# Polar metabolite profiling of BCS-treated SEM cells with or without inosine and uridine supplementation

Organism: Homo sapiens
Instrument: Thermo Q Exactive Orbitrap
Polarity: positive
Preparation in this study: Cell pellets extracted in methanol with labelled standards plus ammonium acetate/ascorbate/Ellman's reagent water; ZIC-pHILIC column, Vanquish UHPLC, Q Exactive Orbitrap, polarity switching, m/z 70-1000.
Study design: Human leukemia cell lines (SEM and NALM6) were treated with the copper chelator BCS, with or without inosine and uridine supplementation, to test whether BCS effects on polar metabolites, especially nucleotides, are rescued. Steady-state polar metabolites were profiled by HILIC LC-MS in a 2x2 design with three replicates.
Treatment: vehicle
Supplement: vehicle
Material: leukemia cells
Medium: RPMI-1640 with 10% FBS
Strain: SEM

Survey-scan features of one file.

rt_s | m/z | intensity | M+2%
188 | 150.027 | 1.5e5 | -
188 | 447.346 | 1.4e5 | -
190 | 713.446 | 2.8e5 | -
190 | 229.154 | 2.0e5 | -
190 | 852.545 | 1.7e5 | -
190 | 72.050 | 1.7e5 | -
190 | 719.540 | 1.6e5 | -
191 | 428.951 | 4.1e5 | -
191 | 449.980 | 3.3e5 | -
191 | 195.076 | 2.8e5 | -
192 | 202.107 | 6.4e5 | -
192 | 149.071 | 3.5e5 | -
192 | 502.040 | 3.5e5 | -
192 | 184.097 | 2.9e5 | -
192 | 246.114 | 2.5e5 | -
192 | 394.352 | 2.0e5 | -
192 | 708.487 | 1.8e5 | -
192 | 796.582 | 1.7e5 | -
192 | 695.924 | 1.5e5 | -
193 | 240.069 | 4.4e5 | -
193 | 146.117 | 2.7e5 | -
193 | 327.201 | 2.1e5 | -
193 | 212.149 | 1.9e5 | -
193 | 650.467 | 1.8e5 | -
193 | 330.336 | 1.7e5 | -
193 | 118.065 | 1.3e5 | -
194 | 202.180 | 5.1e5 | -
194 | 446.019 | 3.7e5 | -
194 | 213.087 | 2.5e5 | -
194 | 137.071 | 2.2e5 | -
194 | 443.774 | 2.0e5 | -
195 | 491.983 | 6.0e5 | -
195 | 446.232 | 3.6e5 | -
195 | 445.730 | 3.5e5 | -
195 | 197.128 | 2.5e5 | -
195 | 355.122 | 2.3e5 | -
195 | 733.481 | 2.1e5 | -
195 | 200.164 | 2.0e5 | -
195 | 778.571 | 1.7e5 | -
195 | 704.520 | 1.6e5 | -
195 | 446.036 | 1.6e5 | -
195 | 191.139 | 1.4e5 | -
195 | 730.571 | 1.3e5 | -
196 | 245.095 | 4.3e5 | -
196 | 101.071 | 3.2e5 | -
196 | 112.087 | 2.2e5 | -
196 | 73.076 | 1.9e5 | -
196 | 445.927 | 1.8e5 | -
196 | 298.185 | 1.7e5 | -
196 | 140.070 | 1.3e5 | -
198 | 203.103 | 2.7e5 | -
198 | 609.388 | 1.7e5 | -
199 | 198.087 | 9.6e5 | -
199 | 237.169 | 1.3e5 | -
200 | 71.939 | 3.9e5 | -
200 | 150.055 | 2.1e5 | -
200 | 283.078 | 1.9e5 | -
200 | 190.050 | 1.5e5 | -
200 | 297.134 | 1.3e5 | -
201 | 152.071 | 8.6e5 | -
201 | 526.432 | 1.5e5 | -
201 | 422.337 | 1.4e5 | -
202 | 649.464 | 9.2e5 | -
202 | 116.070 | 1.4e5 | -
202 | 231.097 | 1.3e5 | -
202 | 862.624 | 1.3e5 | -
203 | 315.088 | 2.0e5 | -
203 | 559.032 | 1.9e5 | -
203 | 691.433 | 1.8e5 | -
203 | 124.039 | 1.3e5 | -
204 | 171.084 | 5.3e5 | -
204 | 211.117 | 2.9e5 | -
204 | 414.233 | 2.3e5 | -
204 | 332.330 | 2.3e5 | -
204 | 276.144 | 1.7e5 | -
204 | 215.139 | 1.7e5 | -
204 | 537.192 | 1.5e5 | -
204 | 800.614 | 1.4e5 | -
204 | 172.141 | 1.3e5 | -
204 | 252.034 | 1.2e5 | -
204 | 155.106 | 1.1e5 | -
206 | 168.065 | 4.6e5 | -
206 | 141.066 | 1.2e5 | -
207 | 171.076 | 1.8e5 | -
207 | 446.037 | 1.4e5 | -
207 | 123.080 | 1.4e5 | -
208 | 131.034 | 6.9e5 | -
208 | 413.778 | 3.4e5 | -
208 | 271.092 | 2.0e5 | -
208 | 95.060 | 1.2e5 | -
208 | 326.253 | 1.1e5 | -
209 | 113.071 | 7.0e5 | -
209 | 235.007 | 6.1e5 | -
209 | 445.723 | 3.0e5 | -
209 | 213.098 | 2.3e5 | -
209 | 174.076 | 2.0e5 | -
209 | 164.055 | 1.8e5 | -
209 | 234.011 | 1.7e5 | -
209 | 126.055 | 1.5e5 | -
209 | 673.911 | 1.4e5 | -
209 | 90.547 | 1.4e5 | -
210 | 218.138 | 1.0e6 | -
210 | 186.076 | 5.8e5 | -
210 | 620.435 | 2.6e5 | -
210 | 90.108 | 2.0e5 | -
210 | 164.143 | 1.6e5 | -
210 | 176.092 | 1.2e5 | -
210 | 123.092 | 1.1e5 | -
211 | 230.066 | 3.5e5 | -
211 | 304.299 | 1.8e5 | -
211 | 87.399 | 1.6e5 | -
211 | 770.602 | 1.5e5 | -
211 | 155.081 | 1.5e5 | -
211 | 748.576 | 1.4e5 | -
213 | 129.104 | 4.7e5 | -
213 | 377.165 | 2.6e5 | -
213 | 156.065 | 2.3e5 | -
213 | 425.287 | 2.0e5 | -
213 | 91.054 | 1.9e5 | -
213 | 90.547 | 1.4e5 | -
213 | 184.006 | 1.3e5 | -
214 | 414.050 | 1.8e5 | -
215 | 127.086 | 3.5e5 | -
215 | 206.083 | 2.2e5 | -
215 | 845.437 | 1.5e5 | -
215 | 179.064 | 1.0e5 | -
216 | 241.154 | 5.2e5 | -
216 | 229.154 | 2.2e5 | -
216 | 90.055 | 1.1e5 | -
216 | 213.123 | 9.5e4 | -
217 | 816.643 | 1.1e5 | -
218 | 181.090 | 6.1e5 | -
218 | 350.326 | 1.2e5 | -
218 | 767.538 | 1.0e5 | -
218 | 81.394 | 8.1e4 | -
218 | 681.481 | 7.9e4 | -
219 | 172.060 | 4.2e5 | -
219 | 216.159 | 1.2e5 | -
219 | 702.537 | 9.8e4 | -
219 | 716.556 | 9.4e4 | -
219 | 88.112 | 9.1e4 | -
221 | 413.960 | 2.8e5 | -
221 | 829.530 | 1.6e5 | -
221 | 281.099 | 1.5e5 | -
221 | 232.081 | 1.4e5 | -
221 | 314.180 | 1.2e5 | -
221 | 160.097 | 1.2e5 | -
221 | 506.256 | 1.1e5 | -
221 | 84.620 | 9.1e4 | -
221 | 353.324 | 7.6e4 | -
221 | 752.517 | 7.2e4 | -
222 | 253.104 | 4.9e5 | -
222 | 446.229 | 1.8e5 | -
222 | 290.123 | 1.5e5 | -
222 | 155.045 | 1.4e5 | -
222 | 794.567 | 1.1e5 | -
222 | 256.227 | 8.7e4 | -
222 | 254.211 | 6.9e4 | -
223 | 140.082 | 1.2e5 | -
223 | 194.117 | 1.0e5 | -
224 | 162.076 | 8.3e5 | -
224 | 239.175 | 1.4e5 | -
225 | 413.951 | 2.5e5 | -
225 | 315.087 | 1.1e5 | -
225 | 800.614 | 9.4e4 | -
225 | 326.253 | 9.2e4 | -
225 | 297.134 | 9.1e4 | -
225 | 778.572 | 8.4e4 | -
226 | 144.085 | 1.2e5 | -
226 | 87.623 | 1.1e5 | -
226 | 123.100 | 9.6e4 | -
227 | 414.231 | 4.8e5 | -
227 | 118.065 | 3.3e5 | -
227 | 413.772 | 3.1e5 | -
227 | 210.133 | 2.7e5 | -
227 | 90.547 | 1.1e5 | -
227 | 138.091 | 1.0e5 | -
227 | 130.086 | 1.0e5 | -
229 | 125.071 | 1.8e5 | -
229 | 137.059 | 1.3e5 | -
229 | 436.932 | 1.3e5 | -
229 | 203.062 | 1.2e5 | -
229 | 376.259 | 9.5e4 | -
229 | 730.572 | 8.4e4 | -
229 | 276.071 | 8.3e4 | -
230 | 190.086 | 1.4e5 | -
230 | 267.083 | 1.2e5 | -
230 | 72.050 | 1.2e5 | -
230 | 770.600 | 9.7e4 | -
230 | 116.070 | 9.6e4 | -
230 | 93.070 | 8.4e4 | -
231 | 413.784 | 4.4e5 | -
231 | 146.117 | 2.9e5 | -
231 | 604.057 | 2.8e5 | -
231 | 414.239 | 2.0e5 | -
231 | 178.118 | 1.6e5 | -
231 | 413.919 | 1.2e5 | -
231 | 174.128 | 1.0e5 | -
231 | 123.092 | 1.0e5 | -
231 | 136.064 | 9.6e4 | -
